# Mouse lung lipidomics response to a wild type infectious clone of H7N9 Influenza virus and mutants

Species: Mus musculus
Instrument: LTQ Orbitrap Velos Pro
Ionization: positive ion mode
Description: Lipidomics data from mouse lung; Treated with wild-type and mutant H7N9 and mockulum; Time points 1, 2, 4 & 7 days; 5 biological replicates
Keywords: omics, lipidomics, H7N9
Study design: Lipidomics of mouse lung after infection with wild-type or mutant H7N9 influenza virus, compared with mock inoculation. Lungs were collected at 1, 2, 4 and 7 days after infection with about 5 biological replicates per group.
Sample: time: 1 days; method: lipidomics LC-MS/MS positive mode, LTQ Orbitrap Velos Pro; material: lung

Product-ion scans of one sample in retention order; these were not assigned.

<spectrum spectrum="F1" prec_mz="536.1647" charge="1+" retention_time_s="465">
<peak_mz>415.037 359.029 344.977 341.018 326.966 299.062 281.051 239.095 225.043 223.064 221.085 167.055 149.045 147.066</peak_mz>
<I>43 15 24 9 8 100 87 6 5 10 13 12 61 6</I>
</spectrum>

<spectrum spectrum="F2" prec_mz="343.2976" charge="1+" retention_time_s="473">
<peak_mz>240.232 201.160 199.144 130.086 116.071</peak_mz>
<I>100 23 8 2 10</I>
</spectrum>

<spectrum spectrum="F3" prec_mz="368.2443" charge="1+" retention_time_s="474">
<peak_mz>350.325 349.321 327.078 323.976 207.845 184.126 183.185 170.171 150.958 92.027</peak_mz>
<I>100 99 12 8 7 7 29 7 7 6</I>
</spectrum>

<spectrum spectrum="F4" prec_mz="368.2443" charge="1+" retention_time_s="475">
<peak_mz>351.284 350.285 349.423 336.158 333.247 332.270 327.047 323.206 310.037 305.339 294.262 281.316 238.194 111.118</peak_mz>
<I>26 100 54 13 5 12 30 60 18 15 10 8 5 5</I>
</spectrum>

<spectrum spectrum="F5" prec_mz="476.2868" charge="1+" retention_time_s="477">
<peak_mz>459.304 458.247 444.327 443.364 440.744 431.200 417.763 415.157 413.241 395.207 359.201 301.159 285.215 113.066</peak_mz>
<I>90 94 26 15 17 100 10 18 79 43 25 78 11 68</I>
</spectrum>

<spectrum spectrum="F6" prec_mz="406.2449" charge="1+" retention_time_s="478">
<peak_mz>389.203 388.250 374.253 364.825 361.183 346.352 343.132 332.241 325.089 318.255 276.177 219.124 187.061 123.105</peak_mz>
<I>53 100 22 31 73 19 89 18 23 16 82 19 28 19</I>
</spectrum>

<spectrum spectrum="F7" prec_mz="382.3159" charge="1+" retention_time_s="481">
<peak_mz>365.309 364.208 347.312 338.107 337.097 323.183 322.295 319.218 284.284 175.102 103.050</peak_mz>
<I>7 16 2 2 22 3 3 10 2 50 100</I>
</spectrum>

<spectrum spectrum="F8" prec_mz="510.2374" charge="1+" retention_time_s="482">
<peak_mz>465.180 447.167 433.154 409.118 387.193 377.091 369.183 331.131 321.028 313.120 184.073</peak_mz>
<I>72 3 100 30 76 26 10 52 3 2 4</I>
</spectrum>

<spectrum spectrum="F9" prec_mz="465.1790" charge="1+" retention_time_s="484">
<peak_mz>448.310 446.480 434.168 433.125 420.204 409.128 402.240 388.194 387.140 377.106 258.974</peak_mz>
<I>9 4 6 100 5 41 2 2 70 3 5</I>
</spectrum>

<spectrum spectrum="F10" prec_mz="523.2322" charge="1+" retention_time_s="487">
<peak_mz>514.362 505.497 491.409 487.192 478.563 477.821 469.148 465.266 463.247 461.721 460.212 453.121 341.360 321.265</peak_mz>
<I>18 86 13 11 13 25 11 100 20 11 25 11 16 11</I>
</spectrum>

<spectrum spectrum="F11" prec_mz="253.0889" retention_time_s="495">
<peak_mz>235.223 225.272 221.225 217.265 210.946 207.263 197.156 195.111 193.098 151.059 133.173 125.143 123.089 105.057</peak_mz>
<I>100 7 9 24 35 12 14 23 9 6 8 7 8 6</I>
</spectrum>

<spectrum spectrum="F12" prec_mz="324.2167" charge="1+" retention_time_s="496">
<peak_mz>307.193 306.351 296.312 292.223 282.812 280.125 279.106 267.153 266.154 264.078 237.262 225.236 205.206 154.108</peak_mz>
<I>14 36 3 4 3 9 100 3 7 4 3 3 4 3</I>
</spectrum>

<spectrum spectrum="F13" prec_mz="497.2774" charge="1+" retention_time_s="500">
<peak_mz>480.379 479.170 465.237 461.521 451.856 447.143 441.101 440.229 439.276 434.279 419.219 401.276 371.119 111.079</peak_mz>
<I>13 43 48 14 32 20 39 12 16 13 61 20 12 100</I>
</spectrum>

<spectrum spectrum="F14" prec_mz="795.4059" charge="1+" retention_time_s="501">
<peak_mz>777.317 663.384 654.693 610.336 609.324 409.169 332.220 331.167 187.020 185.070</peak_mz>
<I>6 9 3 5 28 10 6 100 8 11</I>
</spectrum>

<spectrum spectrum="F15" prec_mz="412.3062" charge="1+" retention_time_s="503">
<peak_mz>395.272 394.195 370.234 367.246 353.394 352.299 349.320 335.197 251.240 215.207 209.235 191.192 145.056 121.057</peak_mz>
<I>31 43 16 100 26 24 28 25 22 31 17 65 32 16</I>
</spectrum>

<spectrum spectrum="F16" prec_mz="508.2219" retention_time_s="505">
<peak_mz>491.294 490.411 489.666 472.575 471.964 465.251 463.158 449.127 448.056 445.389 427.228 421.330 195.102 122.028</peak_mz>
<I>5 11 4 3 4 14 100 5 4 6 7 17 3 7</I>
</spectrum>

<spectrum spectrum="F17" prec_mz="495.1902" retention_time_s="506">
<peak_mz>495.190 439.128 383.064 369.183 339.172 313.120 283.109 255.170 209.057 195.041 181.026 179.047 127.015</peak_mz>
<I>100 75 3 55 2 23 8 2 4 5 8 5 4</I>
</spectrum>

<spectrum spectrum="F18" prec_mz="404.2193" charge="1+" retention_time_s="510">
<peak_mz>387.370 386.319 359.162 341.317 325.141 323.293 307.117 274.254 183.133 169.063 157.048 155.191 151.098 137.125</peak_mz>
<I>42 68 75 100 13 11 14 10 16 10 11 11 14 11</I>
</spectrum>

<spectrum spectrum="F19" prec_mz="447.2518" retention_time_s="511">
<peak_mz>431.154 430.343 429.227 402.295 392.005 391.123 307.127 289.187 141.079 99.135 85.113</peak_mz>
<I>15 3 5 2 3 100 8 15 15 3 3</I>
</spectrum>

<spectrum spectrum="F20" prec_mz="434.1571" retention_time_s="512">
<peak_mz>416.380 390.291 389.214 388.255 378.223 377.187 371.268 336.252 322.939 322.093 321.025 280.153 279.097 245.103</peak_mz>
<I>5 9 100 20 15 13 3 3 6 4 10 3 6 4</I>
</spectrum>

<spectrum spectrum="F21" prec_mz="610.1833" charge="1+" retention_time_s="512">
<peak_mz>425.326 418.996 415.035 400.985 355.070 344.976 299.062 285.009 281.051 266.999 239.095 221.084 149.045 115.123</peak_mz>
<I>4 7 10 15 100 4 19 32 17 7 14 31 18 7</I>
</spectrum>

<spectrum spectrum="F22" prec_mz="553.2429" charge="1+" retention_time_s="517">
<peak_mz>536.347 535.457 534.638 508.522 507.682 497.304 495.290 493.555 490.212 466.282 465.372 435.244 337.307 282.170</peak_mz>
<I>17 38 12 5 9 7 100 6 11 12 7 6 6 6</I>
</spectrum>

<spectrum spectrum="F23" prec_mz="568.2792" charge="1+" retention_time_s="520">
<peak_mz>551.196 550.251 536.259 523.346 520.104 511.059 505.382 496.129 495.185 487.367 482.808 470.444 430.430 387.294</peak_mz>
<I>6 27 5 16 4 5 7 5 100 3 7 3 3 4</I>
</spectrum>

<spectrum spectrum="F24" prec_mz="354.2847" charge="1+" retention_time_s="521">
<peak_mz>337.237 336.279 309.284 267.006 175.037 103.029</peak_mz>
<I>39 11 6 3 71 100</I>
</spectrum>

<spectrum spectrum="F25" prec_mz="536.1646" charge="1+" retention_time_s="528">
<peak_mz>415.036 359.028 344.976 341.018 326.965 299.062 281.051 239.095 223.063 221.084 184.073 167.055 149.045 147.065</peak_mz>
<I>40 16 27 10 8 100 84 7 11 13 12 13 65 6</I>
</spectrum>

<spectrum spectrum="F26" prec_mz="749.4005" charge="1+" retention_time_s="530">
<peak_mz>731.401 674.459 617.314 605.365 603.319 565.306 564.427 563.320 520.319 506.254 285.235 256.218 230.117 185.070</peak_mz>
<I>13 36 96 20 100 56 9 30 23 12 9 9 27 36</I>
</spectrum>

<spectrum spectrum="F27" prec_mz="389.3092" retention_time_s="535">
<peak_mz>371.251 344.149 333.720 333.114 332.117 331.124 330.217 329.156 312.262 311.322 210.110 146.022 144.978 85.017</peak_mz>
<I>5 10 6 100 34 5 38 16 25 7 8 6 18 13</I>
</spectrum>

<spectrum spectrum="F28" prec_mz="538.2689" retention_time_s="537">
<peak_mz>505.104 417.035 415.035 361.027 346.973 343.016 301.059 300.062 299.062 283.048 282.051 281.051 151.042 149.045</peak_mz>
<I>14 100 14 21 22 16 88 41 77 69 29 60 22 77</I>
</spectrum>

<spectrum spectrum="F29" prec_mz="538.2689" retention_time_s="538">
<peak_mz>521.849 521.107 520.139 506.242 505.157 504.069 493.199 475.369 465.279 282.999 282.000 281.072</peak_mz>
<I>4 100 15 2 32 2 4 3 3 13 5 9</I>
</spectrum>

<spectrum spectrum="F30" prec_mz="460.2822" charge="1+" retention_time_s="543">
<peak_mz>451.371 443.331 442.459 415.322 405.045 403.276 400.488 397.285 387.266 381.232 379.109 365.886 355.296 343.216</peak_mz>
<I>5 9 8 100 36 5 5 24 12 3 6 3 4 3</I>
</spectrum>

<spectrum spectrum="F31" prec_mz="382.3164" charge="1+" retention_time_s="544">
<peak_mz>365.306 364.309 337.192 329.300 322.232 319.398 301.237 175.052 103.052</peak_mz>
<I>6 21 30 2 3 10 3 54 100</I>
</spectrum>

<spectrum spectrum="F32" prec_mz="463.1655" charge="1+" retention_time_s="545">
<peak_mz>463.164 407.101 351.039 275.008 147.117</peak_mz>
<I>30 100 32 33 5</I>
</spectrum>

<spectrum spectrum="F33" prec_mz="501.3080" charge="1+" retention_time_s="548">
<peak_mz>484.419 483.349 457.095 456.204 445.361 443.263 438.366 396.218 361.302 360.341 355.339 297.251 185.122 115.064</peak_mz>
<I>47 52 14 18 11 12 26 10 14 13 20 23 11 100</I>
</spectrum>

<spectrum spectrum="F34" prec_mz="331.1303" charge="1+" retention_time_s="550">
<peak_mz>314.237 313.256 286.179 275.102 271.322 256.237 255.010 252.950 231.087 199.074 187.162 185.861 185.068 174.941</peak_mz>
<I>4 19 6 57 17 15 9 16 25 15 8 4 100 32</I>
</spectrum>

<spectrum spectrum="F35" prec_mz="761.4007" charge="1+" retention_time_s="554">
<peak_mz>743.701 619.376 617.414 615.352 576.591 520.256 506.172 505.152 432.246 283.071 281.097 242.134 201.183 199.131</peak_mz>
<I>10 100 50 8 9 6 10 6 4 5 7 12 21 3</I>
</spectrum>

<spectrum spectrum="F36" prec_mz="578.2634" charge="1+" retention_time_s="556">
<peak_mz>560.200 533.325 494.214 449.153 393.082</peak_mz>
<I>3 11 16 100 7</I>
</spectrum>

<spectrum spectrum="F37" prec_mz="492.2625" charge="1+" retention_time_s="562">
<peak_mz>447.206 391.143 353.187 297.125 165.031</peak_mz>
<I>100 13 21 2 2</I>
</spectrum>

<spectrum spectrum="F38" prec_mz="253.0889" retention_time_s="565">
<peak_mz>236.156 235.155 217.251 211.116 207.251 197.179 195.042 193.159 183.141 177.123 169.150 151.071 133.131 59.083</peak_mz>
<I>5 100 21 45 7 11 32 13 4 4 7 8 4 15</I>
</spectrum>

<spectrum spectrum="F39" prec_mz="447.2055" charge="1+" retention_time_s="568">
<peak_mz>447.200 431.046 429.157 392.156 391.132 353.142 335.026 307.131 297.131 289.119 273.229 141.039 99.098 85.090</peak_mz>
<I>30 28 7 5 100 83 4 11 5 28 6 19 4 5</I>
</spectrum>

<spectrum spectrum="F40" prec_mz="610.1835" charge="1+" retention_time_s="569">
<peak_mz>481.174 425.112 418.995 415.037 400.984 355.069 344.975 299.062 285.009 281.051 266.998 239.094 221.084 149.045</peak_mz>
<I>7 5 7 9 12 100 5 20 29 16 5 12 28 16</I>
</spectrum>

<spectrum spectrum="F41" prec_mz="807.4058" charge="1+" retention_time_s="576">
<peak_mz>807.404 732.372 663.318 661.301 343.234 268.202 201.160 199.144 197.128 159.113 130.086 116.071</peak_mz>
<I>4 4 5 15 72 5 100 79 9 15 6 27</I>
</spectrum>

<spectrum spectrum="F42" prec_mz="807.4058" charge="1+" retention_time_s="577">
<peak_mz>789.580 775.369 733.425 732.347 720.495 706.449 702.645 663.429 661.388 622.622 343.190 268.143 201.024 199.042</peak_mz>
<I>4 3 10 100 2 10 3 9 26 11 92 3 18 41</I>
</spectrum>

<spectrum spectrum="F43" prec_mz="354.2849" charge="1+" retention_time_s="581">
<peak_mz>337.212 336.400 309.190 175.042 103.050</peak_mz>
<I>29 9 6 73 100</I>
</spectrum>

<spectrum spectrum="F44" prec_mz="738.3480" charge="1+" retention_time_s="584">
<peak_mz>729.809 720.646 715.667 706.379 680.514 676.568 675.474 626.559 606.481 591.445 553.560 482.383 274.156 199.194</peak_mz>
<I>4 19 5 14 4 4 4 5 3 4 24 4 100 3</I>
</spectrum>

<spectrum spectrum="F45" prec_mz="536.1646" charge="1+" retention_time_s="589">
<peak_mz>415.036 359.028 344.976 341.017 326.965 299.062 281.051 239.095 225.042 223.063 221.084 167.055 149.045 147.065</peak_mz>
<I>41 16 24 11 8 100 83 6 5 11 14 14 61 6</I>
</spectrum>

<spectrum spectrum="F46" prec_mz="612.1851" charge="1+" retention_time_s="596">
<peak_mz>402.985 357.067 356.070 355.070 301.059 299.062 287.007 286.009 285.009 281.051 239.095 223.081 221.084 149.045</peak_mz>
<I>15 100 36 66 14 16 32 21 39 16 16 16 36 28</I>
</spectrum>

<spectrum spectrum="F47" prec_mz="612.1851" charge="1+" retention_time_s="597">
<peak_mz>604.013 595.196 594.309 579.176 567.477 556.211 373.243 371.119 357.095 356.098 355.081 281.173 223.029 221.130</peak_mz>
<I>3 100 11 7 6 6 5 3 68 26 45 3 3 4</I>
</spectrum>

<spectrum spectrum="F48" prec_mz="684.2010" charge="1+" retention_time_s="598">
<peak_mz>429.088 418.996 400.983 359.028 355.069 341.018 299.062 285.009 281.051 239.094 225.043 221.084 167.055 149.045</peak_mz>
<I>38 6 11 100 57 70 18 20 13 17 32 38 7 27</I>
</spectrum>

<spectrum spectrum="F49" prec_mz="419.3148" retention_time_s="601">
<peak_mz>401.118 383.354 374.945 374.167 360.948 359.042 355.970 338.007 293.217 275.067 265.225 261.192 148.979 127.127</peak_mz>
<I>21 6 5 12 8 8 6 4 32 100 10 4 9 54</I>
</spectrum>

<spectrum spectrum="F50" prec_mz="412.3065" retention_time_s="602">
<peak_mz>395.353 394.186 367.238 353.246 352.227 349.307 348.379 337.298 335.317 251.150 215.208 191.151 175.111 103.055</peak_mz>
<I>10 24 100 12 10 28 5 8 6 13 9 19 11 14</I>
</spectrum>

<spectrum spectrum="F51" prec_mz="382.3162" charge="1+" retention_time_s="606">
<peak_mz>366.166 365.294 364.293 350.349 337.219 336.408 324.197 322.045 319.193 283.155 175.122 118.952 103.020 97.119</peak_mz>
<I>4 37 34 3 32 8 2 5 12 3 48 2 100 3</I>
</spectrum>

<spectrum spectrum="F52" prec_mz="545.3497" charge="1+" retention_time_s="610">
<peak_mz>528.150 527.258 518.485 513.410 510.310 509.005 503.348 500.355 487.212 482.453 454.518 406.218 351.389 329.263</peak_mz>
<I>15 100 8 7 7 7 11 26 11 14 10 9 11 12</I>
</spectrum>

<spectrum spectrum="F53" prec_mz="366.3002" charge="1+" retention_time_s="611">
<peak_mz>349.234 348.195 340.108 331.146 321.322 309.043 308.077 306.981 306.240 303.761 303.144 291.117 284.276 123.140</peak_mz>
<I>22 100 7 5 63 20 3 6 5 4 35 6 4 3</I>
</spectrum>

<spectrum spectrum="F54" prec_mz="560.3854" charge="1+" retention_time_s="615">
<peak_mz>543.422 542.475 525.665 524.421 515.412 498.200 497.363 479.383 461.286 443.406 419.393 321.288 255.157 184.116</peak_mz>
<I>29 100 14 9 88 7 26 7 33 10 9 8 7 11</I>
</spectrum>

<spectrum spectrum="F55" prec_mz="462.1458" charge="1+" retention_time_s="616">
<peak_mz>460.527 409.335 406.161 405.159 359.026 354.190 353.187 341.008 319.664 297.125 165.031 111.087 100.112 91.053</peak_mz>
<I>8 8 34 26 14 100 81 11 9 10 44 9 24 9</I>
</spectrum>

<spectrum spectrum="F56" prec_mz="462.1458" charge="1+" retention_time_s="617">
<peak_mz>445.940 445.103 444.079 417.159 406.167 405.233 403.937 402.293 399.209 381.415 371.282 354.226 353.266</peak_mz>
<I>3 100 16 10 4 11 3 4 7 3 3 7 6</I>
</spectrum>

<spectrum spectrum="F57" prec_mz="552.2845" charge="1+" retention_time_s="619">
<peak_mz>451.163 433.153 395.101 387.193 377.091 331.131</peak_mz>
<I>100 12 25 19 2 5</I>
</spectrum>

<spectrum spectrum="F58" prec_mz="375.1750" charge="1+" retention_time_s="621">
<peak_mz>375.172 319.110 263.047</peak_mz>
<I>53 100 50</I>
</spectrum>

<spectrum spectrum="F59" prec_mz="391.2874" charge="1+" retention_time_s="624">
<peak_mz>373.254 346.212 333.156 279.083 261.070 166.890 148.890 113.046</peak_mz>
<I>8 4 2 100 23 15 89 38</I>
</spectrum>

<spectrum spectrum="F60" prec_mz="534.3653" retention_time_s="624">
<peak_mz>534.362 489.303 488.300 461.220 433.240 432.237 431.234 377.178 376.175 375.170</peak_mz>
<I>24 72 10 3 100 44 5 54 47 8</I>
</spectrum>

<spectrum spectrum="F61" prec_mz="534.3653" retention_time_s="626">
<peak_mz>490.154 489.265 488.336 433.217 432.230</peak_mz>
<I>2 100 19 20 8</I>
</spectrum>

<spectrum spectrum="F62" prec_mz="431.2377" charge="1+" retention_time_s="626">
<peak_mz>395.292 375.172 361.026 343.015 319.109 263.047 210.950 208.953 149.044 98.984</peak_mz>
<I>3 83 7 5 58 12 9 18 4 100</I>
</spectrum>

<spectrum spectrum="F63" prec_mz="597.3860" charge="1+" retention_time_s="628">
<peak_mz>580.172 579.292 567.062 561.470 555.214 552.432 551.524 549.941 541.161 539.385 509.401 454.381 409.146 390.345</peak_mz>
<I>39 100 28 35 14 51 17 13 94 22 20 18 16 14</I>
</spectrum>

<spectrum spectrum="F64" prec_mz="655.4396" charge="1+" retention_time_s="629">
<peak_mz>637.545 619.586 610.317 599.283 597.476 596.596 595.248 592.481 557.504 545.412 470.371 461.228 371.376 341.320</peak_mz>
<I>7 4 6 5 38 7 8 10 4 100 7 17 9 10</I>
</spectrum>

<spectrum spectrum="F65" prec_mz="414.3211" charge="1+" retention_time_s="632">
<peak_mz>369.204 355.267 351.192 337.209 235.141 217.185 211.119 193.103 144.965 137.145 123.118 111.132 95.080 85.057</peak_mz>
<I>28 68 18 14 20 27 100 36 34 12 15 11 10 14</I>
</spectrum>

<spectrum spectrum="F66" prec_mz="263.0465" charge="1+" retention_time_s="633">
<peak_mz>246.119 245.191 235.234 231.061 227.279 221.965 220.984 219.126 217.159 207.074 205.006 203.124 195.193 149.076</peak_mz>
<I>14 100 8 6 14 10 15 9 10 11 7 11 6 7</I>
</spectrum>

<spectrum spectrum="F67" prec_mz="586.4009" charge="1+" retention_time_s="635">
<peak_mz>569.484 568.223 545.320 541.391 526.240 525.277 523.260 509.544 505.259 488.348 487.295 482.356 480.212 431.305</peak_mz>
<I>26 17 8 26 22 7 22 7 12 8 100 7 31 8</I>
</spectrum>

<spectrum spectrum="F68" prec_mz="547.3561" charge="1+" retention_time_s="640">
<peak_mz>538.487 529.370 515.260 503.392 502.263 501.454 491.180 489.341 488.442 487.274 442.258 405.339 362.230 361.330</peak_mz>
<I>3 11 6 5 100 9 4 3 12 7 5 7 10 3</I>
</spectrum>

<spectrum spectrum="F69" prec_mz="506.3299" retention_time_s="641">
<peak_mz>489.303 461.221 433.240 432.237 377.178 376.175 375.170 353.188</peak_mz>
<I>23 100 45 12 26 18 2 6</I>
</spectrum>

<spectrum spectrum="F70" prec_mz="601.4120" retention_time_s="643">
<peak_mz>584.507 583.326 560.341 557.319 556.470 545.267 543.422 538.479 509.386 502.323 488.312 405.375 341.359 313.189</peak_mz>
<I>94 100 34 22 50 58 21 31 17 25 25 20 24 23</I>
</spectrum>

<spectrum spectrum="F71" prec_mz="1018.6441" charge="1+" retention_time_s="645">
<peak_mz>988.421 977.577 931.632 929.375 927.286 895.786 882.432 880.046 856.785 833.662 831.481 612.374 532.297 531.230</peak_mz>
<I>31 29 28 19 21 25 22 25 21 21 25 24 70 100</I>
</spectrum>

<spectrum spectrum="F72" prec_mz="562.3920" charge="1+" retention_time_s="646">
<peak_mz>545.298 544.373 526.221 517.374 506.330 502.237 499.215 489.235 487.279 484.415 461.237 432.122 431.261 184.179</peak_mz>
<I>14 43 6 100 18 10 25 10 55 6 7 7 9 7</I>
</spectrum>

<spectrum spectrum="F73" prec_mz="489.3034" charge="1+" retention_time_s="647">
<peak_mz>433.241 432.236 377.178 376.175 375.171 321.115 320.113 319.108</peak_mz>
<I>15 3 100 62 11 12 16 5</I>
</spectrum>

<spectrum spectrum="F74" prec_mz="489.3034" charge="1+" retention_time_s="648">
<peak_mz>433.250 432.284 431.338 377.168 376.207</peak_mz>
<I>100 27 3 10 6</I>
</spectrum>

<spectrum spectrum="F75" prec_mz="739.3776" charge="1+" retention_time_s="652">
<peak_mz>722.518 721.162 695.694 694.731 683.321 652.620 641.480 627.487 625.820 559.235 554.481 545.381 493.410 399.269</peak_mz>
<I>100 84 51 33 64 22 29 30 24 36 70 36 34 22</I>
</spectrum>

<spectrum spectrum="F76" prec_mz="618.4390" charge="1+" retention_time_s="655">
<peak_mz>601.294 600.376 573.465 561.397 560.360 559.345 555.338 546.475 537.450 533.182 519.354 472.559 357.260 131.961</peak_mz>
<I>27 36 30 12 100 16 38 14 12 10 10 10 8 24</I>
</spectrum>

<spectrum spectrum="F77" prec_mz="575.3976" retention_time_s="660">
<peak_mz>558.367 557.315 533.464 530.299 519.191 517.191 512.301 502.378 495.421 488.327 487.319 474.330 405.486 357.261</peak_mz>
<I>51 100 19 44 26 45 74 50 13 87 53 21 16 48</I>
</spectrum>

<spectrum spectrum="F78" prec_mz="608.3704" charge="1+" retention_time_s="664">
<peak_mz>591.478 590.534 563.475 552.446 551.420 549.724 545.431 535.324 534.050 527.263 510.487 487.191 401.310 153.076</peak_mz>
<I>57 100 76 19 17 26 56 15 20 20 52 33 13 15</I>
</spectrum>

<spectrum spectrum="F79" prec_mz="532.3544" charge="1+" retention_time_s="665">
<peak_mz>532.354 487.297 431.234 375.172 319.110</peak_mz>
<I>5 27 79 100 4</I>
</spectrum>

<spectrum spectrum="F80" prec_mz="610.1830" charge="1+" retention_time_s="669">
<peak_mz>425.324 418.995 415.036 400.984 355.070 344.976 299.062 285.010 281.051 266.999 239.095 221.084 167.055 149.045</peak_mz>
<I>3 8 8 14 100 7 20 37 18 6 13 33 4 20</I>
</spectrum>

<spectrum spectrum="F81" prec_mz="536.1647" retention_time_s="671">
<peak_mz>503.109 490.307 435.246 434.244 415.037 359.028 344.976 341.018 299.062 281.051 223.064 221.084 167.055 149.045</peak_mz>
<I>10 8 7 11 67 14 15 10 100 83 9 13 8 48</I>
</spectrum>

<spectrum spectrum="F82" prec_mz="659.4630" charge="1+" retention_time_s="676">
<peak_mz>657.482 651.327 643.507 642.581 641.321 629.595 624.121 614.490 601.446 599.649 562.385 561.496 555.734 479.157</peak_mz>
<I>30 41 28 33 80 39 33 77 59 30 30 37 37 100</I>
</spectrum>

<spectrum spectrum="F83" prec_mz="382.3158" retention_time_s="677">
<peak_mz>365.253 364.298 350.065 340.141 337.091 326.164 325.145 324.377 323.122 319.264 293.195 222.109 175.066 103.059</peak_mz>
<I>11 25 2 3 51 8 4 3 2 5 3 2 51 100</I>
</spectrum>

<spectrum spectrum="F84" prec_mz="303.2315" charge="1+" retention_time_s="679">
<peak_mz>286.115 285.174 267.175 257.164 243.223 233.167 219.095 203.221 201.036 189.141 187.129 183.121 175.138 169.118</peak_mz>
<I>11 100 45 14 11 6 6 4 10 6 6 8 5 7</I>
</spectrum>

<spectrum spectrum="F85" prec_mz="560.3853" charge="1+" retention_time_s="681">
<peak_mz>543.349 542.513 515.466 501.338 497.468 487.371 486.264 479.480 413.090 403.252 401.698 361.652 325.271 269.216</peak_mz>
<I>8 46 100 10 32 15 9 11 13 12 9 17 9 12</I>
</spectrum>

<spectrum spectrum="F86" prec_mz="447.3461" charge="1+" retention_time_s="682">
<peak_mz>431.090 430.446 429.376 402.449 391.287 384.315 311.238 307.129 297.174 289.061 240.924 148.923 141.004 99.039</peak_mz>
<I>67 12 25 8 30 9 44 43 6 100 16 11 75 23</I>
</spectrum>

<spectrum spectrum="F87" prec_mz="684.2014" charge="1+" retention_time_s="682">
<peak_mz>418.994 400.985 359.029 355.070 341.018 299.062 285.010 281.051 266.999 239.095 225.043 221.084 167.055 149.045</peak_mz>
<I>7 11 100 33 71 20 36 15 8 17 45 38 11 56</I>
</spectrum>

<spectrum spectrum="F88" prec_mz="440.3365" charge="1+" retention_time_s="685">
<peak_mz>423.376 422.315 395.326 381.308 377.151 363.338 347.183 279.214 261.250 243.157 237.198 219.130 149.047 144.979</peak_mz>
<I>100 8 12 9 8 9 4 3 5 5 5 10 4 11</I>
</spectrum>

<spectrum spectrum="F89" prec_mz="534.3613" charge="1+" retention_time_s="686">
<peak_mz>534.361 489.303 488.298 433.240 432.237 431.234 377.178 376.175 375.171 371.954 320.112 289.091 208.793 165.881</peak_mz>
<I>9 42 6 99 42 6 100 79 19 2 4 2 2 2</I>
</spectrum>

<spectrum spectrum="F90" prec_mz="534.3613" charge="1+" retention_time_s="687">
<peak_mz>490.118 489.302 488.366 487.392 433.237 432.247</peak_mz>
<I>5 100 37 4 19 12</I>
</spectrum>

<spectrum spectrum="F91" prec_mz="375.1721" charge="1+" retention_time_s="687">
<peak_mz>375.173 319.110 263.047</peak_mz>
<I>53 100 51</I>
</spectrum>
